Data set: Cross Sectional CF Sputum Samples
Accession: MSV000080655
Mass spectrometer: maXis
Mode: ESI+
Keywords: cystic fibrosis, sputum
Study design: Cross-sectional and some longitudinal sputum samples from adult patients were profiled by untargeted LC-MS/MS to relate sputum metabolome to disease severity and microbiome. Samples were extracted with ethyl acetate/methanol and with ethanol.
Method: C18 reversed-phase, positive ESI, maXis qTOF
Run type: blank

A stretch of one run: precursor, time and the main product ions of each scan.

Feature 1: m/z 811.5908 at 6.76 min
110.112/0.10  138.974/0.12  147.111/0.12  160.843/0.11  184.074/1.00
185.082/0.12  208.001/0.18  337.270/0.16  344.877/0.11  409.066/0.11
448.125/0.11  470.775/0.11  489.086/0.11  647.036/0.12

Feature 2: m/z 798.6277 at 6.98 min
71.073/0.14  123.116/0.14  184.074/1.00  184.789/0.12  186.080/0.13
195.001/0.12  251.920/0.14  304.974/0.12  358.035/0.13  456.878/0.12
459.014/0.12  461.056/0.12  654.226/0.12  707.001/0.16

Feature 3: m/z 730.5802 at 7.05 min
135.007/0.14  150.973/0.11  184.073/1.00  184.115/0.11  291.934/0.14
294.314/0.15  337.275/0.16  338.117/0.10  339.288/0.41  341.303/0.11
348.849/0.10  362.912/0.10  524.926/0.10  529.184/0.12

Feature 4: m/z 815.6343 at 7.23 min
184.075/1.00  184.104/0.11  208.010/0.10  252.750/0.10  367.154/0.11
382.755/0.10  629.534/0.10  630.561/0.13  633.615/0.12  672.623/0.10
812.627/0.12  813.539/0.16  813.685/0.16  815.637/0.18

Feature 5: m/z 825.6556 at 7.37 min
98.987/0.14  162.049/0.17  184.072/1.00  186.078/0.14  237.106/0.15
341.324/0.18  360.047/0.15  380.968/0.14  429.903/0.14  458.069/0.14
502.917/0.14  573.057/0.15  652.742/0.14  765.460/0.16

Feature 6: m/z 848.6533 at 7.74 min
134.016/0.10  138.908/0.10  140.070/0.14  184.070/1.00  185.075/0.15
185.114/0.13  277.161/0.11  334.933/0.11  419.004/0.10  631.229/0.10
733.507/0.10  787.541/0.11  792.587/0.12  807.999/0.18

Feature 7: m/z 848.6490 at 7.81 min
125.002/0.19  184.071/1.00  314.020/0.14  336.959/0.15  504.304/0.12
656.001/0.11  662.638/0.11  748.993/0.11  782.320/0.13  786.549/0.13
787.555/0.12  810.617/0.11  835.619/0.12  848.661/0.18

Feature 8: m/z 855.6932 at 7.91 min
146.984/0.12  183.902/0.19  184.071/1.00  189.038/0.15  332.106/0.12
357.069/0.13  387.088/0.12  508.792/0.12  521.275/0.12  590.017/0.13
628.985/0.15  639.740/0.12  697.508/0.16  855.697/0.12

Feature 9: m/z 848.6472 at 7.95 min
146.981/0.15  149.129/0.13  171.997/0.13  184.073/1.00  184.107/0.15
186.070/0.14  312.034/0.14  475.904/0.14  733.486/0.13  749.490/0.13
782.563/0.16  787.556/0.13  792.590/0.16  848.636/0.21

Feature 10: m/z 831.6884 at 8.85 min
56.994/0.21  140.063/0.19  184.072/1.00  186.072/0.25  389.292/0.20
399.231/0.22  693.617/0.30  768.586/0.43  769.606/0.23  770.588/0.41
773.509/0.20  773.625/0.23  828.684/0.37  829.680/0.26

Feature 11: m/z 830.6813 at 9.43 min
104.109/0.06  146.985/0.09  184.073/1.00  185.080/0.14  651.528/0.07
709.509/0.07  770.597/0.06  772.615/0.08  773.507/0.07  775.528/0.06
826.568/0.07  826.662/0.10  828.579/0.11  828.676/0.08

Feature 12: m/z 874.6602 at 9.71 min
146.978/0.20  160.916/0.17  176.061/0.17  184.073/1.00  284.000/0.44
588.555/0.18  667.594/0.25  689.593/0.18  751.524/0.23  808.573/0.33
809.366/0.17  813.579/0.23  815.613/0.18  872.649/0.47

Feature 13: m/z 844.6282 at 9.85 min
86.098/0.12  93.075/0.13  139.147/0.11  146.984/0.14  184.073/1.00
185.080/0.19  415.212/0.10  655.563/0.16  782.572/0.12  783.546/0.11
785.538/0.16  786.610/0.16  787.562/0.14  844.622/0.16

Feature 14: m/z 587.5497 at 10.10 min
113.098/0.16  174.995/0.19  176.067/0.18  206.892/0.16  215.127/0.14
216.921/0.15  226.945/0.16  242.286/0.18  268.080/0.15  297.861/0.15
325.230/0.19  330.171/0.14  343.218/0.15  587.550/1.00

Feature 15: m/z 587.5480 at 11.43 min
120.987/0.16  132.986/0.16  165.017/0.14  177.113/0.16  195.991/0.15
210.897/0.16  216.923/0.17  218.922/0.14  226.951/0.15  262.948/0.15
280.001/0.14  288.004/0.15  392.925/0.15  587.547/1.00

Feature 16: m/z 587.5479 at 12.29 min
123.041/0.16  134.018/0.14  135.003/0.28  135.026/0.17  145.026/0.16
147.044/0.18  176.065/0.29  176.112/0.17  216.927/0.24  256.917/0.15
313.912/0.16  316.039/0.14  585.527/0.25  587.549/1.00

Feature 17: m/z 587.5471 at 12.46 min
90.977/0.19  105.005/0.21  135.002/0.29  158.966/0.24  180.064/0.23
190.021/0.23  216.925/0.33  218.925/0.24  233.031/0.22  260.081/0.19
276.035/0.18  326.917/0.22  384.858/0.20  587.545/1.00

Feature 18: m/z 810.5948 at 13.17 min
86.096/0.45  146.984/0.49  158.967/0.18  184.074/0.89  207.998/1.00
226.957/0.19  603.538/0.18  605.556/0.21  625.520/0.32  626.516/0.21
627.529/0.33  750.513/0.17  808.589/0.24  810.600/0.47

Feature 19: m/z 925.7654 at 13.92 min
136.055/0.03  366.126/0.03  583.982/0.05  615.195/0.03  694.968/0.03
702.330/0.03  734.818/0.03  744.815/0.04  775.711/0.03  851.543/0.03
917.753/0.03  922.012/1.00  923.013/0.45  924.020/0.12
